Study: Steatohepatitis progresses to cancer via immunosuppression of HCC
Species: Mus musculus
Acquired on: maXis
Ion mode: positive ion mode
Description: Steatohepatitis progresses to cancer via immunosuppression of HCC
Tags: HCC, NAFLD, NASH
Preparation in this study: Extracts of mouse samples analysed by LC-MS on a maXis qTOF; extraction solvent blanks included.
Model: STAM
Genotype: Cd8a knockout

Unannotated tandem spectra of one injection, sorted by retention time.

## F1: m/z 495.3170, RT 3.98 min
over 40%: m/z 213.1245
10 to 40%: m/z 480.2735	312.1904	462.2678	214.1285
up to 10%: m/z 184.0753	126.0218	304.1549	190.0946	86.0955	493.3058	495.3196	493.2668	116.0703	492.3172	184.1356	355.2579	211.1469

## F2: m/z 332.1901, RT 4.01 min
over 40%: m/z 332.1904	315.1651	219.1408	237.1488	171.1052
10 to 40%: m/z 255.1581	209.1484	175.1510	313.2129	189.1178	288.1526	118.0479	190.1052	323.1367	312.2507	274.1967	215.1418	269.2282

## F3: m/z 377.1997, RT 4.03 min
over 40%: m/z 277.2149	295.2264
10 to 40%: m/z 227.1272	99.0813	209.1158	151.1135	179.1428	161.1334	296.2305	181.1271	245.1399	358.1663	357.2507	163.1122	95.0867	278.2167	339.1780	269.1926

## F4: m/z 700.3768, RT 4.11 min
over 40%: m/z 215.1388	215.1061	700.3765
10 to 40%: m/z 187.1113	86.0983	229.1405	280.1679	697.3796	697.3281	116.0693	120.0776	698.3567	199.1455	217.0735	226.1201	176.1025	648.3016	203.1021

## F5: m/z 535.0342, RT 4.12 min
over 40%: m/z 535.0329	302.9906
10 to 40%: m/z 348.9798	188.0757	501.3348	86.0960	349.9775	293.9540	532.3156	533.2864
up to 10%: m/z 304.9909	201.9632	303.9855	532.2641	159.0940	447.2338	301.9737	319.9901

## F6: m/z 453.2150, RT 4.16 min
over 40%: m/z 120.0819	216.1424	339.1747	185.1357	450.2993	372.2650	433.3254	450.3200	451.1964	315.2063	301.1552	435.2116	451.2439	144.0675	434.2495	129.0993	208.1322	397.3199

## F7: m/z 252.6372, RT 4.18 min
over 40%: m/z 250.1328
10 to 40%: m/z 241.1322	214.1130	223.1203	205.1053	251.1351
up to 10%: m/z 169.0703	85.0101	136.1226	231.1151	205.1309	167.0372	101.0621	93.0687	232.1198	223.0947	228.0766	97.9664

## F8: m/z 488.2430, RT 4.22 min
over 40%: m/z 162.1133
10 to 40%: m/z 488.2432	429.1693
up to 10%: m/z 486.3129	327.1371	485.3045	86.0957	486.2138	486.2696	465.1388	285.1274	180.0982	246.1485	447.2597	370.2867	206.1159	291.2024	341.2444

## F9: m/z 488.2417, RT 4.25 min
over 40%: m/z 162.1130	485.3072	488.2435
10 to 40%: m/z 486.3158	447.2708	429.1623	353.2543
up to 10%: m/z 185.1341	485.2176	210.1397	180.1079	182.1013	327.1404	349.1575	163.0411	470.3144	120.0816	470.2330

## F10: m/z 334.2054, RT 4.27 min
over 40%: m/z 334.2024	317.1800
10 to 40%: m/z 193.1546	221.1549	257.1717	204.1485	318.1849	175.1492	289.1545	322.1772	317.1383	287.1920	206.1289	207.0702	123.0820	203.1447	258.1824	135.1180

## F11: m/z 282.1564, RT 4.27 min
over 40%: m/z 230.1540	162.0211	162.1152	181.1615	86.9905	240.1127	263.1647	268.1412	144.1050	229.0595	272.6988	107.0874	164.0237	280.1687
10 to 40%: m/z 282.1590	128.0502	185.0786	166.0791

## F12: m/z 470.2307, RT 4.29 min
over 40%: m/z 345.1463
10 to 40%: m/z 470.2276	346.1482
up to 10%: m/z 317.1483	467.2667	468.3070	180.1010	188.0712	267.1176	468.2572	327.1354	351.1865	199.1307	374.2482	416.3417	185.1362	347.1559	299.1436

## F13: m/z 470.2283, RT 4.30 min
over 40%: m/z 345.1452	470.2288
10 to 40%: m/z 346.1507
up to 10%: m/z 303.0519	468.2639	454.2225	180.1049	468.2938	206.1699	433.3434	299.1441	121.0406	285.1255	317.1531	449.2813	301.1487	388.2201	201.1244

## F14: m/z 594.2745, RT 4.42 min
over 40%: m/z 460.2878	478.3009	496.3095	344.1705
10 to 40%: m/z 337.2502	461.2899	592.3196	86.0953	343.1631	591.3251	515.3145	217.0904	319.2491	122.0718	124.0427	345.1760	123.0770	229.1583

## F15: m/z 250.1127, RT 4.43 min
over 40%: m/z 250.1134
10 to 40%: m/z 182.0499	203.1443
up to 10%: m/z 134.0479	231.1428	232.1403	165.0225	183.0511	184.0460	167.0737	204.1436	194.0473	246.1323	167.0249	248.1672	241.1115	82.0224	240.1316

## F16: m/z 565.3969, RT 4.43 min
over 40%: m/z 565.3942
10 to 40%: m/z 563.3593
up to 10%: m/z 563.2998	337.2530	425.2128	549.3402	173.0226	180.1030	86.1002	563.7211	355.2648	366.2928	159.1203	218.1121	120.0820	277.2213	197.1296	562.3166

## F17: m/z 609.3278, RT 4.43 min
over 40%: m/z 180.1029	303.1729	609.3266
10 to 40%: m/z 607.3144	204.0883	304.1735	181.1035
up to 10%: m/z 120.0815	482.2253	484.2437	124.0765	287.1452	331.0837	301.1568	317.1548	447.2748	327.2338	591.4158

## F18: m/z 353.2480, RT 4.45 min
over 40%: m/z 353.2501
10 to 40%: m/z 155.0854	211.1481	159.1163	335.2381	237.1696	252.1849	319.2356	333.3701	334.2317	271.1638	147.1181	173.1337	253.1607	105.0696	129.0701	288.2483	191.1234

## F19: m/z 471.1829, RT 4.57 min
over 40%: m/z 471.1833
10 to 40%: m/z 281.1018	367.1403	299.1106
up to 10%: m/z 385.1474	195.0635	373.2880	371.2599	453.2180	213.0716	151.1112	454.2259	415.3056	469.2077	386.1460	397.3174	195.1253	469.2539

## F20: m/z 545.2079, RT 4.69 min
over 40%: m/z 542.3468	545.2094	411.2209	527.1970
10 to 40%: m/z 543.3541	373.2719	162.1104	180.1019	374.2786	542.2802	355.2607	543.3096	356.2733	293.1178	297.1720	490.3257	471.3089	309.2004

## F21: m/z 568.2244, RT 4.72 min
over 40%: m/z 545.2073	527.1948
10 to 40%: m/z 447.2421	411.2212	429.2338	566.3802	546.2122	373.2725	355.2659	547.2156	393.2133	337.2522
up to 10%: m/z 509.1851	528.2064	465.2544	412.2115	566.2964	159.0764

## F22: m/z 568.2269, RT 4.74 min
over 40%: m/z 545.2089	527.1998	411.2198
10 to 40%: m/z 447.2424	393.2110	429.2268	566.3699	509.1824	546.2090	355.2639	337.2542	528.1951	465.2560	529.2037	495.3161	547.2106	412.2258
up to 10%: m/z 448.2520

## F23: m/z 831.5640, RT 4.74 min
over 40%: m/z 371.2592	389.2704	353.2473	407.2759	425.2889	372.2619
10 to 40%: m/z 335.2412	390.2759	354.2488	373.2719	408.2809	369.2440	405.2688	387.2547	831.5621	355.2633	406.2689	427.2761

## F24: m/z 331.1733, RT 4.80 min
over 40%: m/z 290.1448	299.1486	294.2436	312.2590
10 to 40%: m/z 255.2107	329.2325	160.1234	300.1576	235.0872	313.2153	314.2613	279.2359	317.1578	224.1294	193.0599	133.1019	245.1354	312.3052

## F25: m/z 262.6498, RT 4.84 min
over 40%: m/z 224.1251	215.1190	233.1308	242.1419	159.1191	201.0452	241.1301	250.1216	170.0776	223.0669	251.1435	257.1071	223.1146
10 to 40%: m/z 211.0638	225.1683	253.8668	258.0889	253.0847

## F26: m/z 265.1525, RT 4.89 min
over 40%: m/z 224.1246	263.1514
10 to 40%: m/z 233.1296	246.1406	254.1456	225.1291	222.1113	232.1278	242.1353	169.0751	207.0523	220.1236	170.0954	215.1161	255.1520	107.0900	252.1062	229.1259

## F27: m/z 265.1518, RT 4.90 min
over 40%: m/z 224.1257	206.1163	254.1462	145.1026	263.1494	233.1331
10 to 40%: m/z 241.1291	121.0981	251.0982	196.1010	236.1325	232.1208	192.0906	161.1256	211.1146	155.0758	253.1335	258.2912

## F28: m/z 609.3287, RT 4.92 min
over 40%: m/z 166.0872	291.1701	168.1017	148.0770	609.3317	293.1836	180.1025
10 to 40%: m/z 167.0875	303.1703	607.3194	204.0873	304.1753	150.0910	305.1525	273.1592	275.1747	571.2543	306.1629

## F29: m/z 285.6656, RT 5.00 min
over 40%: m/z 215.1201	233.1309	260.1474	224.1273	242.1356	251.1380	272.1545	206.1167
10 to 40%: m/z 274.1541	253.1107	170.0789	107.0909	187.1090	224.0947	263.1470	119.0816	252.1452	262.8755

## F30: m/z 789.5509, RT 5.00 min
over 40%: m/z 327.2328	345.2437
10 to 40%: m/z 363.2540	328.2363	253.1945	789.5524	373.2709	355.2659	346.2480	356.2682
up to 10%: m/z 364.2594	309.2240	381.2665	771.5492	374.2828	329.2448	379.2065	337.2547

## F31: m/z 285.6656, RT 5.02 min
over 40%: m/z 215.1213	251.1446	224.1237	260.1477	242.1384	272.1592	233.1286	274.1558
10 to 40%: m/z 197.1059	263.1541	143.0880	283.1577	161.0928	171.1195	206.1150	232.1205	251.1166	177.0862

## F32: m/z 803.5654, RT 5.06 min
over 40%: m/z 341.2476	359.2578
10 to 40%: m/z 373.2746	355.2638	803.5667	342.2502	377.2695	374.2780	360.2603	356.2662
up to 10%: m/z 391.2867	785.5602	323.2344	378.2734	247.1699	395.2799	786.5581	159.1174

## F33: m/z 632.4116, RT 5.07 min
over 40%: m/z 632.4124	355.2627	447.2429	465.2517
10 to 40%: m/z 373.2729	429.2313	356.2681	411.2235	374.2774	448.2489	483.2694	466.2635	430.2375	301.1525	391.2831	630.3722
up to 10%: m/z 623.4120	303.1708

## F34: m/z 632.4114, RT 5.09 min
over 40%: m/z 632.4160	355.2632	373.2757	447.2449	429.2307
10 to 40%: m/z 465.2503	356.2641	448.2439	374.2798	337.2492	466.2620	161.1346	119.0884	427.2160	199.1497	327.1728	481.2530	605.3989

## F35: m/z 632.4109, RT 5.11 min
over 40%: m/z 355.2642	632.4111	373.2729	445.2241	481.2441	463.2372	447.2411	465.2527
10 to 40%: m/z 429.2265	353.2476	427.2183	630.3932	464.2399	630.8953	374.2810	446.2311	356.2658	411.2206

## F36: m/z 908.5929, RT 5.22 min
over 40%: m/z 464.2830	500.3037
10 to 40%: m/z 465.2856	501.3084	482.2928
up to 10%: m/z 339.2693	466.2866	502.3069	126.0225	215.1799	483.2970	321.2586	340.2702	208.0651	354.1718	328.1566	229.1955

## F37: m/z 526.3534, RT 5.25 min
over 40%: m/z 526.3531
up to 10%: m/z 144.1040	524.2684	85.0275	508.3458	524.3394	163.1515	510.3487	523.1256	118.0871	201.1644	307.1918	490.3829	509.2914	400.2270	157.0502	162.1124	285.1850

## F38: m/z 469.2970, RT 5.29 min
over 40%: m/z 447.2430	446.2812	437.2747
10 to 40%: m/z 446.7832	429.2298	448.2497	355.2640	465.2493	431.2737	437.7732	457.7818	159.1190	448.7805	430.2285
up to 10%: m/z 419.2706	449.2889	428.2662	356.2644

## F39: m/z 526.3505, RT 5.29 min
over 40%: m/z 526.3516
up to 10%: m/z 357.2810	118.0852	524.3408	489.3101	523.3179	400.2515	523.2349	116.0731	523.2791	524.2877	133.0989	123.1169	201.1305	187.1525	427.2951	469.3029	523.3740

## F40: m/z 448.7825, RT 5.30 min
over 40%: m/z 447.2465	446.2812	355.2669	429.2356	446.7840	437.2700	419.2640
10 to 40%: m/z 410.2647	414.3035	436.7866	356.2713	437.7780	428.2774	413.3069	401.2530	429.3001	159.1165	411.2213

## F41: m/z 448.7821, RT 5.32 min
over 40%: m/z 447.2457	446.2818
10 to 40%: m/z 437.2756	429.2303	410.2585	373.2754	355.2621	414.3034	436.2641	446.7849	159.1178	428.2704	430.2258	437.7826	410.7536	411.2150	173.1351	185.1320

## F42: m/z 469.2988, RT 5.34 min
over 40%: m/z 446.2814	437.2726	446.7830	447.2427
10 to 40%: m/z 429.2322	437.7771	448.7860	431.2786	355.2641	436.2718	445.2605
up to 10%: m/z 429.2712	465.2540	430.2352	449.2844	455.3199	457.7887	438.2776

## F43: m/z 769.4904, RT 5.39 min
over 40%: m/z 279.2322
10 to 40%: m/z 355.2635	280.2353	353.2480	373.2735
up to 10%: m/z 371.2603	389.2705	391.2888	356.2677	372.2641	374.2782	209.1562	407.2809	137.1322	195.1359	281.2403	95.0859	123.1155

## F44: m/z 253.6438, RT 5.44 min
over 40%: m/z 242.1359
10 to 40%: m/z 233.1256	206.1130	241.1325	250.1232	224.1281	163.0800	251.1411	137.0931	170.0731	223.1081	195.1370	139.0746	201.0639	215.1228	235.1794	252.1230	159.0808

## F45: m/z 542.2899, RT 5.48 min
over 40%: m/z 162.1129
10 to 40%: m/z 542.2906	483.2131
up to 10%: m/z 163.1133	381.1881	339.1724	540.3547	103.0404

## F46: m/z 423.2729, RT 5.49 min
over 40%: m/z 423.2767	405.2653	371.2608	341.2431	353.2455
10 to 40%: m/z 130.0647	406.2738	81.0687	245.1481	93.0727	389.2556	421.3103	369.2482	168.1028	133.1039	387.2478	351.2320	147.1187

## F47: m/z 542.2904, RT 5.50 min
over 40%: m/z 162.1133
10 to 40%: m/z 542.2913	483.2138
up to 10%: m/z 163.1163	381.1812	164.1189	339.1732	484.2249

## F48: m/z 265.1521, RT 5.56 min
over 40%: m/z 224.1261	254.1451	242.1365
10 to 40%: m/z 233.1293	215.1180	263.1524	206.1153	241.1252	196.0952	183.0886
up to 10%: m/z 211.1202	245.1420	157.0726	169.0690	215.0643	107.0850	178.0768	170.0807

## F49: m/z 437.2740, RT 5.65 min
over 40%: m/z 355.2627
10 to 40%: m/z 356.2678	429.2862	409.1862	213.1642	407.1749	410.1854
up to 10%: m/z 143.0872	435.3362	427.1969	373.2663	175.1432	391.2214	401.2538	185.1259	285.2039	239.1823	338.2601

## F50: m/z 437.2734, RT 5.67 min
over 40%: m/z 355.2645
10 to 40%: m/z 409.1841	428.2697	427.1894	435.2856	356.2723	393.2092
up to 10%: m/z 408.1694	247.1719	373.2868	335.1932	411.2144	434.2760	171.1189	213.1626	305.0936	337.2679	391.2328

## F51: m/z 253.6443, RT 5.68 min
over 40%: m/z 242.1426	233.1303
10 to 40%: m/z 224.1245	245.1374	234.1434	88.0379	252.0588	180.0687	247.1151	212.1262	251.1448	229.0143	145.0862
up to 10%: m/z 151.1492	239.1836	159.1144	183.1169	189.0221

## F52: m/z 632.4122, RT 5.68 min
over 40%: m/z 355.2632	465.2526	632.4100
10 to 40%: m/z 447.2451	356.2661	623.4099	373.2729	623.9075	429.2288	466.2555	393.2119	411.2197
up to 10%: m/z 483.2657	448.2465	428.2727	374.2748	624.4139	614.9037

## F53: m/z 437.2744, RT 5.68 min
over 40%: m/z 355.2646
10 to 40%: m/z 435.2747	373.2774	410.1977	409.1776	400.2338	335.1855	407.1749	427.1850	356.2722	401.2309
up to 10%: m/z 121.0981	213.1672	378.8103	428.2729	159.1187	405.1534	416.2969

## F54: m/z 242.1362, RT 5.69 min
over 40%: m/z 224.1275	242.1376	233.1296
10 to 40%: m/z 215.1171	185.0488
up to 10%: m/z 183.0861	177.0584	165.0808	170.0769	177.0866	119.0875	203.1050	79.0553	218.0787	233.0452	151.1182	217.0786	223.0704

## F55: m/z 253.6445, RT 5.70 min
over 40%: m/z 242.1362	233.1286	224.1255
10 to 40%: m/z 220.1514	232.1125	85.0269	242.1066	194.0858	135.0430	156.1013	190.0759	111.1028	203.1021	235.1531	243.1114	95.0865	207.1190	93.0684

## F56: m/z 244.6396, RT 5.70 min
over 40%: m/z 242.1365	233.1314
10 to 40%: m/z 224.1271
up to 10%: m/z 215.1210	190.0957	170.0815	206.1156	177.0871	234.1343	196.0923	197.1052	242.1011	93.0697	203.0970	133.1029	139.0091	217.0777	161.1337

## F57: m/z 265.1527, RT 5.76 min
over 40%: m/z 242.1358	224.1271
10 to 40%: m/z 233.1313	254.1443	215.1206
up to 10%: m/z 251.1396	206.1168	169.0656	163.0728	253.1266	110.9667	144.0708	211.1501	169.0991	81.0707	170.0835	215.0589	231.1302

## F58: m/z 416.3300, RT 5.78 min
over 40%: m/z 357.2791
10 to 40%: m/z 397.3098	358.2807	85.0282	161.1346	375.2920	147.1178
up to 10%: m/z 398.3148	135.1177	121.1019	149.1356	175.1503	247.1736	339.2654	109.1035	131.0869	376.2925	215.1838

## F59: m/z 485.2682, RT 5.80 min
over 40%: m/z 162.1131	485.2687
10 to 40%: m/z 426.1939
up to 10%: m/z 446.3066	483.3321	163.1157	483.2475	103.0387	466.3270	342.1748	427.1935	482.3284	465.3255	189.1257	299.1571

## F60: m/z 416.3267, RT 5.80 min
over 40%: m/z 357.2787
10 to 40%: m/z 397.3103	358.2802	85.0295
up to 10%: m/z 339.2568	229.1581	163.1491	135.1177	255.2159	227.1789	121.1023	398.3147	161.1335	414.2305	95.0860	159.1148	355.2642	147.1200

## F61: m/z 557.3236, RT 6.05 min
over 40%: m/z 557.3279
10 to 40%: m/z 554.3869
up to 10%: m/z 122.0251	162.1183	555.3040	554.2874	187.0602	555.3917	123.1159	335.2156	360.1992	135.1178	171.1144	280.1370	539.3330	279.1517	268.1156	537.1949

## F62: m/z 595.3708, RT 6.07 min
over 40%: m/z 180.1034	541.3419	188.0718	337.2548
10 to 40%: m/z 205.0956	595.3767	303.1690	559.3533	577.3535	593.3442	229.1599	542.3478	319.2436	592.3909	338.2538	187.1535	305.1875	162.1120

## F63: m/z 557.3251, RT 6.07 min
over 40%: m/z 557.3242
10 to 40%: m/z 554.3568	554.3313	279.2316
up to 10%: m/z 373.2664	163.1093	335.2203	262.0927	521.3477	229.1689	162.1084	205.0953	555.2847	554.2675	555.3205	137.1342	468.2892	128.0718

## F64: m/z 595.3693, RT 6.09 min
over 40%: m/z 180.1039	595.3671	559.3549	541.3454	188.0704
10 to 40%: m/z 337.2513	593.3436	205.0949	542.3501	304.1807	162.1134	351.2340	175.1111	305.1812	227.1454	303.1622	123.1155	144.0795

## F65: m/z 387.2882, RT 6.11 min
over 40%: m/z 355.2652	369.2805	371.2575	213.1637	387.2935	147.1170	183.1178	337.2503	373.2702
10 to 40%: m/z 353.2515	145.1024	191.1448	369.2365	370.2748	311.2343	159.1132	185.1366	211.1477

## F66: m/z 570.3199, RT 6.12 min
over 40%: m/z 162.1133
10 to 40%: m/z 570.3222	163.1135
up to 10%: m/z 568.3131	511.2475	188.1081	493.2827	245.1583	237.1567	549.3774	146.0612	200.1317	389.3037	512.2537	178.0891	175.1126	361.2390	549.3489

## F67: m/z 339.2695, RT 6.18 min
over 40%: m/z 339.2691
10 to 40%: m/z 321.2614	161.1338	147.1146	269.2301	83.0867	119.0877	223.1498	229.1565	121.0528
up to 10%: m/z 130.0527	337.1933	337.2274	281.2260	189.1246	326.2304	151.0777	319.1967

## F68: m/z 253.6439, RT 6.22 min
over 40%: m/z 233.1332	224.1248	215.1200	231.1024	170.0970
10 to 40%: m/z 230.1162	245.1391	86.0591	240.1173	242.1043	202.1301	233.1010	237.1328	211.1369	130.0802	131.0364	147.1222	206.1184

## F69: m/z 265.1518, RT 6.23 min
over 40%: m/z 224.1258	245.1502	131.9723	95.0836	254.1455	113.9642
10 to 40%: m/z 206.1155	237.1404	163.0699	186.0686	173.0718	236.1306	235.1154	243.1195	93.0737	219.7767	83.0837	183.0884

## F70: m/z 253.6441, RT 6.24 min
over 40%: m/z 233.1334	224.1313	252.1429
10 to 40%: m/z 194.0932	191.1043	235.1721	127.0741	211.1341	183.0851	213.1335	135.1108	138.0924	211.1533	245.1391	247.0203	197.1488	197.1201	203.1727

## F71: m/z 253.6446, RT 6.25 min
over 40%: m/z 224.1295	233.1277
10 to 40%: m/z 247.1400	224.0660	170.0802	227.1332	236.1185	204.0759	245.9751	199.0775	201.1333	241.0413	227.1852	215.1271	205.0995	193.1284	206.1057	81.0684

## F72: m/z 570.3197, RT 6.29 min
over 40%: m/z 162.1145	570.3237
up to 10%: m/z 568.3203	511.2434	163.1143	567.3919	409.2090	175.1513	180.0774	355.2594	567.3379	306.1726	373.2829	513.2597	161.0933	371.2416	374.2711	276.1329

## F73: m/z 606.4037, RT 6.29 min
over 40%: m/z 606.4026	410.2571	357.2795	392.7482
10 to 40%: m/z 401.7517	429.2316	401.2531	604.3949	410.7513	447.2351	355.2679	392.2458	358.2818	411.2645	603.2975	147.1196	309.2563	597.3943

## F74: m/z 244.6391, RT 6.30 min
over 40%: m/z 224.1267	242.1361	242.0986	121.0469	230.1084	233.1331	109.0999	185.1189
10 to 40%: m/z 220.0045	197.0117	130.0418	196.1187	127.0720	176.0729	189.1311	232.0831	221.0299	223.9024
